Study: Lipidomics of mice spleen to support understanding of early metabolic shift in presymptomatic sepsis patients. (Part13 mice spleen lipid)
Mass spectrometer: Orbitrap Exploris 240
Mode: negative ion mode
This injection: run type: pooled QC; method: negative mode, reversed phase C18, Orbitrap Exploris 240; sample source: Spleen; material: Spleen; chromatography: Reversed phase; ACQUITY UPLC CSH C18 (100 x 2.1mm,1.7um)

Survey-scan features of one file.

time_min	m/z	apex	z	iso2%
7.65	834.565	3.0e5	-	-
7.65	1081.161	2.9e5	1	80
7.66	757.191	2.3e6	1	58
7.66	870.547	2.3e6	1	16
7.66	872.184	2.2e6	-	-
7.66	505.051	1.9e6	1	33
7.66	445.084	1.6e6	1	25
7.66	967.174	6.7e5	1	82
7.66	373.045	4.5e5	-	-
7.66	860.518	3.9e5	-	-
7.66	819.549	3.9e5	1	-
7.66	1015.088	3.5e5	1	-
7.66	1014.089	3.4e5	-	-
7.66	886.520	3.1e5	1	-
7.66	864.164	2.9e5	-	-
7.66	879.212	2.8e5	-	-
7.66	934.523	2.7e5	-	-
7.67	641.106	1.2e6	1	42
7.67	1000.504	6.2e5	1	-
7.67	828.196	3.7e5	-	-
7.67	923.137	3.0e5	-	-
7.67	1013.088	2.9e5	-	-
7.68	876.158	2.5e6	-	-
7.68	829.193	1.5e6	-	-
7.68	830.194	1.3e6	1	39
7.68	952.096	1.1e6	-	-
7.68	938.534	6.3e5	1	-
7.68	916.165	5.1e5	1	62
7.68	854.522	5.1e5	-	-
7.68	857.122	4.0e5	-	-
7.69	836.543	2.0e6	1	15
7.69	933.521	7.6e5	-	-
7.69	683.172	3.1e5	-	-
7.69	1062.476	3.0e5	-	-
7.70	900.120	7.3e5	1	-
7.70	847.086	5.5e5	1	85
7.70	954.095	5.3e5	-	-
7.71	820.189	1.6e6	1	65
7.71	877.159	1.0e6	1	-
7.71	944.065	5.0e5	1	40
7.71	890.090	4.9e5	1	-
7.73	884.053	2.1e6	1	50
7.73	882.055	1.7e6	1	-
7.73	942.067	4.2e5	1	-
7.75	688.492	3.8e5	1	-
7.78	219.845	4.9e5	-	-
7.78	958.064	3.5e5	-	-
7.78	221.842	3.2e5	-	-
7.79	966.103	6.3e5	1	96
7.79	210.950	5.8e5	-	-
7.81	854.061	2.4e6	1	41
7.81	852.063	1.9e6	1	-
7.81	844.032	5.4e5	1	59
7.82	842.034	3.6e5	1	-
7.84	862.092	2.2e6	1	88
7.84	912.074	2.9e5	1	-
7.85	939.161	1.0e6	1	82
7.85	872.119	9.2e5	1	60
7.86	924.075	1.0e6	1	41
7.86	897.189	6.8e5	-	-
7.86	929.132	6.8e5	1	-
7.86	896.189	6.6e5	-	-
7.86	960.057	3.5e5	-	-
7.86	892.171	2.7e5	-	-
7.87	1007.148	1.9e6	1	84
7.87	815.176	9.6e5	1	-
7.87	923.077	9.0e5	-	-
7.87	898.186	8.1e5	1	28
7.87	903.155	6.8e5	1	78
7.87	956.149	3.8e5	1	100
7.87	959.063	2.7e5	-	-
7.88	922.075	9.3e5	-	-
7.88	1038.077	7.3e5	1	72
7.88	1011.132	6.9e5	1	-
7.88	1028.049	5.4e5	1	105
7.88	814.539	4.0e5	1	19
7.88	820.154	3.3e5	1	-
7.89	896.562	7.4e5	1	19
7.90	878.591	1.4e6	1	19
7.90	863.163	1.3e6	1	67
7.90	931.132	7.7e5	-	-
7.90	221.025	3.6e5	-	-
7.90	936.453	3.5e5	1	-
7.91	206.973	2.6e6	-	-
7.91	256.955	4.9e5	-	-
7.91	958.533	4.1e5	1	22
7.91	1025.159	3.0e5	1	-
7.92	806.495	9.1e5	1	-
7.92	868.465	5.7e5	1	-
7.95	1050.151	2.7e6	1	69
7.95	764.545	1.1e6	-	-
7.95	773.533	4.3e5	-	-
7.97	967.172	6.8e5	-	-
7.97	1100.132	3.8e5	1	85
7.98	1026.197	8.2e5	-	-
7.98	877.124	6.2e5	1	79
8.00	1063.228	6.0e5	-	-
8.00	1027.154	5.7e5	-	-
8.00	714.507	3.5e5	-	-
8.01	898.152	4.6e5	-	-
8.01	1037.088	4.5e5	-	-
8.01	1148.095	3.6e5	-	-
8.01	1086.129	3.2e5	-	-
8.02	1044.178	9.0e5	1	54
8.02	1043.178	7.2e5	-	-
8.02	968.171	4.1e5	-	-
8.02	1013.233	3.8e5	-	-
8.02	595.123	3.4e5	-	-
8.02	1035.155	3.4e5	1	-
8.02	1056.041	3.1e5	-	-
8.02	1094.100	2.7e5	-	-
8.03	1034.090	2.8e6	-	-
8.03	971.223	2.6e6	1	-
8.03	1006.154	6.5e5	-	-
8.03	1069.067	5.4e5	-	-
8.03	1145.096	3.8e5	-	-
8.03	998.124	3.8e5	-	-
8.03	597.080	3.3e5	-	-
8.04	1019.221	2.0e6	-	-
8.04	959.227	1.7e6	-	-
8.04	1090.105	6.1e5	-	-
8.04	227.494	4.0e5	-	-
8.04	989.210	3.8e5	-	-
8.05	464.114	9.9e5	-	-
8.05	203.082	9.3e5	-	-
8.05	985.212	8.5e5	1	90
8.05	1064.229	7.9e5	-	-
8.05	1070.066	7.1e5	1	-
8.05	237.813	6.5e5	-	-
8.05	243.053	4.5e5	-	-
8.05	1000.126	4.2e5	-	-
8.05	995.194	4.2e5	-	-
8.05	238.305	4.0e5	-	-
8.05	1074.178	3.8e5	-	-
8.05	656.158	3.6e5	-	-
8.05	238.561	3.3e5	-	-
8.06	1025.198	2.7e6	-	-
8.06	1035.090	1.7e6	1	-
8.06	671.120	1.2e6	1	-
8.06	317.072	1.2e6	-	-
8.06	976.233	1.1e6	-	-
8.06	790.537	7.6e5	-	-
8.06	995.125	7.2e5	1	93
8.06	1091.105	6.7e5	1	87
8.06	1005.152	5.9e5	-	-
8.06	1085.129	5.8e5	-	-
8.06	1066.068	5.4e5	1	-
8.06	238.312	5.3e5	-	-
8.06	759.170	3.2e5	-	-
8.07	299.043	2.0e6	1	-
8.07	304.914	9.9e5	-	-
8.07	1071.178	5.8e5	1	-
8.07	238.063	5.7e5	-	-
8.07	960.227	5.6e5	-	-
8.07	1034.155	4.8e5	-	-
8.07	931.223	4.6e5	-	-
8.07	519.104	4.3e5	-	-
8.08	741.160	2.4e6	1	-
8.08	947.198	1.8e6	-	-
8.08	729.178	1.4e6	1	42
8.08	836.581	8.6e5	-	-
8.08	655.158	4.6e5	-	-
8.08	288.937	3.5e5	-	-
8.08	1146.096	3.2e5	-	-
8.09	669.119	2.6e6	-	-
8.09	670.120	1.9e6	-	-
8.09	1020.222	1.8e6	-	-
8.09	878.214	7.1e5	-	-
8.09	787.164	6.6e5	-	-
8.09	788.165	5.8e5	-	-
8.09	940.179	5.2e5	-	-
8.09	242.943	4.9e5	-	-
8.09	894.483	4.3e5	-	-
8.09	962.469	3.3e5	-	-
8.11	203.087	2.4e6	-	-
8.11	937.181	1.2e6	1	-
8.11	203.074	7.8e5	-	-
8.11	973.219	7.0e5	-	-
8.11	1068.066	6.7e5	-	-
8.11	1065.221	6.7e5	-	-
8.12	201.071	6.3e5	-	-
8.12	440.888	3.2e5	-	-
8.13	832.511	9.4e5	-	-
8.14	653.087	2.2e6	-	-
8.14	1037.088	4.2e5	-	-
8.15	744.227	2.1e6	-	-
8.15	655.087	1.5e6	1	-
8.15	887.564	1.2e6	1	-
8.15	746.048	6.8e5	-	-
8.15	746.224	6.7e5	-	-
8.15	862.184	6.4e5	1	-
8.15	852.573	4.8e5	-	-
8.16	744.051	1.7e6	-	-
8.16	671.098	1.7e6	-	-
8.16	654.087	1.7e6	-	-
8.16	672.101	1.3e6	1	32
8.16	901.178	8.8e5	-	-
8.16	840.182	5.7e5	-	-
8.16	595.123	4.8e5	-	-
8.17	811.128	1.0e6	1	-
